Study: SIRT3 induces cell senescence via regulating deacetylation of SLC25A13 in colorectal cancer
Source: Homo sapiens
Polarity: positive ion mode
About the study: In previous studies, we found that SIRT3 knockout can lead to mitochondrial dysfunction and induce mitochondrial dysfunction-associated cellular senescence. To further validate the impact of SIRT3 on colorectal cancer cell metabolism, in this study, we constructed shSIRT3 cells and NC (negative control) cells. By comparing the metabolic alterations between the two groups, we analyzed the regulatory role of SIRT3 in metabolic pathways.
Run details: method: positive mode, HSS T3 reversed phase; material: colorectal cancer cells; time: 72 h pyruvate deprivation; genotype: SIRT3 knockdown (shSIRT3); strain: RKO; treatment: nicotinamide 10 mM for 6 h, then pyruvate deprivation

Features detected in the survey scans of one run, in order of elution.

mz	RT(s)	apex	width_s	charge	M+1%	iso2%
168.0498	64	1.2e6	5	-	-	-
133.9985	64	1.2e6	5	-	-	-
118.0346	64	1.1e6	6	-	-	-
127.0236	64	1.1e6	5	-	-	-
177.0236	64	1.0e6	4	-	-	-
152.0353	64	1.0e6	5	-	-	-
241.9983	64	1.0e6	4	-	-	-
169.0451	64	9.6e5	5	-	-	-
235.9725	64	9.6e5	4	-	-	-
147.0244	64	9.4e5	5	-	-	-
117.0394	64	9.2e5	5	-	-	-
165.0600	64	8.3e5	5	-	-	-
221.9297	64	7.3e5	5	-	-	-
249.9243	64	6.7e5	4	-	-	-
77.0087	64	5.9e5	5	-	-	-
104.9994	64	5.1e5	4	-	-	-
119.0187	64	4.9e5	4	-	-	-
83.0148	64	4.9e5	5	-	-	-
184.9688	64	4.7e5	6	-	-	-
231.0338	64	4.7e5	4	-	-	-
244.9455	64	4.5e5	6	-	-	-
84.0116	64	4.4e5	6	-	-	-
204.9275	64	4.4e5	5	-	-	-
188.0759	64	4.0e5	5	-	-	-
142.0343	65	6.3e5	5	-	-	-
132.0762	65	5.0e5	5	-	-	-
130.0857	66	5.4e6	5	1	6	-
133.0966	66	9.0e5	10	-	-	-
268.9591	67	8.5e5	3	-	-	-
386.9225	67	7.4e5	3	-	-	-
522.8968	67	5.6e5	4	-	-	-
203.2220	68	3.5e6	8	-	-	-
154.9794	68	9.7e5	3	-	-	-
243.9402	68	8.3e5	4	-	-	-
590.8828	68	6.8e5	4	-	-	-
225.9134	68	5.4e5	3	-	-	-
253.9081	68	5.4e5	4	-	-	-
379.9142	68	4.7e5	5	-	-	-
862.8317	68	4.4e5	5	-	-	-
476.9043	68	3.9e6	6	1	20	15
544.8911	68	3.5e6	6	1	23	17
612.8779	68	2.9e6	5	1	21	16
816.8392	68	1.9e6	5	-	-	-
884.8261	68	1.5e6	5	1	29	-
623.8752	68	1.4e6	5	-	-	-
895.8230	68	8.7e5	4	-	-	-
963.8106	68	6.8e5	5	-	-	-
113.0571	69	3.7e6	9	-	-	-
185.0412	69	2.5e6	12	-	-	-
680.8648	69	2.5e6	5	1	23	19
748.8519	69	2.3e6	5	1	23	-
657.8687	69	1.3e6	5	2	55	-
725.8558	69	1.2e6	5	1	42	-
136.0475	69	1.1e6	12	-	-	-
152.0675	69	1.1e6	7	-	-	-
589.8817	69	1.1e6	5	2	51	-
106.0262	69	1.0e6	13	-	-	-
155.0307	69	9.9e5	8	-	-	-
124.0729	69	9.2e5	9	-	-	-
952.8136	69	7.9e5	5	-	-	-
929.8167	69	6.4e5	4	-	-	-
208.0571	69	6.2e5	10	-	-	-
288.9167	69	5.5e5	5	-	-	-
424.8909	69	5.2e5	5	-	-	-
173.0775	69	5.0e5	9	-	-	-
767.8349	69	4.8e5	4	-	-	-
82.0266	69	4.6e5	11	-	-	-
818.8392	69	4.3e5	4	-	-	-
157.0463	69	4.3e5	7	-	-	-
237.1450	69	3.9e5	9	-	-	-
760.8500	69	3.8e5	4	-	-	-
514.8726	70	4.4e6	5	-	-	-
582.8592	70	3.9e6	5	-	-	-
309.2019	70	3.2e6	13	1	18	-
650.8464	70	3.1e6	4	-	-	-
718.8331	70	3.1e6	4	-	-	-
174.9372	70	2.7e6	6	-	-	-
83.0218	70	2.2e6	11	-	-	-
601.3805	70	2.1e6	5	2	50	-
327.0497	70	2.0e6	6	-	-	-
703.3607	70	1.8e6	4	-	-	-
156.0760	70	1.5e6	5	-	-	-
135.0023	70	1.5e6	7	-	-	-
168.1463	70	1.5e6	7	-	-	-
124.0365	70	1.3e6	12	-	-	-
691.8621	70	1.2e6	5	2	57	-
941.3159	70	9.6e5	3	-	-	-
793.8426	70	9.3e5	5	-	-	-
975.3092	70	9.0e5	3	-	-	-
531.0110	70	8.3e5	5	-	-	-
140.0675	70	7.7e5	9	-	-	-
395.0367	70	7.4e5	5	-	-	-
643.3618	70	7.3e5	4	-	-	-
270.9761	70	7.3e5	5	-	-	-
779.3359	70	7.0e5	4	-	-	-
827.8361	70	6.7e5	5	-	-	-
195.0982	70	5.8e5	8	-	-	-
141.0152	70	5.3e5	7	-	-	-
263.1447	70	5.3e5	7	-	-	-
726.3572	70	5.0e5	4	-	-	-
313.0340	70	5.0e5	5	-	-	-
209.0775	70	4.9e5	10	-	-	-
666.9841	70	4.7e5	5	-	-	-
217.1036	70	4.6e5	9	-	-	-
353.2644	70	4.6e5	6	-	-	-
277.2123	70	4.3e5	9	-	-	-
699.8486	70	4.2e5	4	-	-	-
171.0256	70	4.0e5	6	-	-	-
310.9111	71	5.7e6	5	-	-	-
106.9504	71	2.5e6	6	-	-	-
239.1605	71	1.4e6	8	-	-	-
166.0466	71	1.1e6	11	-	-	-
301.1394	71	1.1e6	12	-	-	-
167.0307	71	9.5e5	8	-	-	-
258.8978	71	9.3e5	4	-	-	-
160.9674	71	7.9e5	5	-	-	-
125.0205	71	6.1e5	8	-	-	-
226.0675	71	6.0e5	10	-	-	-
293.2072	71	4.6e5	9	-	-	-
167.1034	71	4.3e5	8	-	-	-
312.9093	71	3.9e5	4	-	-	-
123.0409	71	3.9e5	13	-	-	-
191.0757	72	3.4e6	7	-	-	-
112.1119	72	3.1e6	5	-	-	-
217.0461	72	1.3e6	12	-	-	-
140.0312	72	8.5e5	11	-	-	-
259.0626	72	8.5e5	6	-	-	-
137.0930	72	6.4e5	8	-	-	-
122.9241	72	5.3e5	4	-	-	-
290.0844	72	5.3e5	8	-	-	-
187.0568	72	4.2e5	8	-	-	-
413.2639	72	3.8e5	8	-	-	-
80.9479	73	4.5e6	4	-	-	-
210.9344	73	4.4e6	3	-	-	-
164.0075	73	4.3e6	3	-	-	-
158.9213	73	3.7e6	3	-	-	-
185.9894	73	3.6e6	3	-	-	-
169.0939	73	3.1e6	8	-	-	-
124.9371	73	2.2e6	3	-	-	-
352.8955	73	1.7e6	3	-	-	-
166.9335	73	1.1e6	3	-	-	-
420.8818	73	7.4e5	5	-	-	-
211.0931	73	6.6e5	9	-	-	-
268.8927	74	4.5e6	5	-	-	-
224.8845	74	3.2e6	7	-	-	-
348.8327	74	2.7e6	5	-	-	-
416.8198	74	2.1e6	3	-	-	-
238.8613	74	1.6e6	12	-	-	-
270.8897	74	1.4e6	3	-	-	-
306.8486	74	1.2e6	3	-	-	-
418.8167	74	1.1e6	3	-	-	-
246.8663	74	9.5e5	3	-	-	-
412.7360	76	5.4e5	8	-	-	-
334.8351	76	6.1e6	3	-	-	-
440.7231	76	5.8e6	3	-	-	-
384.7617	76	5.4e6	4	-	-	-
390.7964	76	5.3e6	3	-	-	-
380.7677	76	5.2e6	4	-	-	-
450.7519	76	5.2e6	3	-	-	-
326.8034	76	5.0e6	4	-	-	-
268.8451	76	4.9e6	4	-	-	-
98.9187	76	4.9e6	5	-	-	-
222.8667	76	4.9e6	5	-	-	-
232.8955	76	4.8e6	4	-	-	-
442.7202	76	4.7e6	4	-	-	-
276.8769	76	4.4e6	4	-	-	-
394.7904	76	3.7e6	3	-	-	-
508.7104	76	3.5e6	3	-	-	-
270.7962	76	3.5e6	4	-	-	-
342.8669	76	3.4e6	4	-	-	-
282.8220	76	3.4e6	4	-	-	-
568.6655	76	3.4e6	3	-	-	-
280.8250	76	3.3e6	4	-	-	-
498.6816	76	3.3e6	3	-	-	-
438.7261	76	3.3e6	3	-	-	-
452.7489	76	3.1e6	3	-	-	-
340.7803	76	3.1e6	3	-	-	-
224.8638	76	3.1e6	4	-	-	-
510.7075	76	3.0e6	3	-	-	-
150.9316	76	3.0e6	5	-	-	-
402.8221	76	3.0e6	3	-	-	-
400.8252	76	2.9e6	3	-	-	-
448.7549	76	2.9e6	3	-	-	-
500.6786	76	2.8e6	3	-	-	-
566.6682	76	2.8e6	3	-	-	-
398.7388	76	2.7e6	3	-	-	-
112.8955	76	2.6e6	5	-	-	-
460.7805	76	2.4e6	3	-	-	-
210.8869	76	2.3e6	4	-	-	-
338.7832	76	2.2e6	3	-	-	-
330.7515	76	2.1e6	5	-	-	-
558.6368	76	2.1e6	3	-	-	-
336.8320	76	2.0e6	3	-	-	-
344.8639	76	2.0e6	4	-	-	-
278.2060	76	2.0e6	3	-	-	-
142.8999	76	1.9e6	5	-	-	-
400.7358	76	1.9e6	3	-	-	-
556.6397	76	1.9e6	3	-	-	-
386.7588	76	1.8e6	3	-	-	-
502.6757	76	1.8e6	3	-	-	-
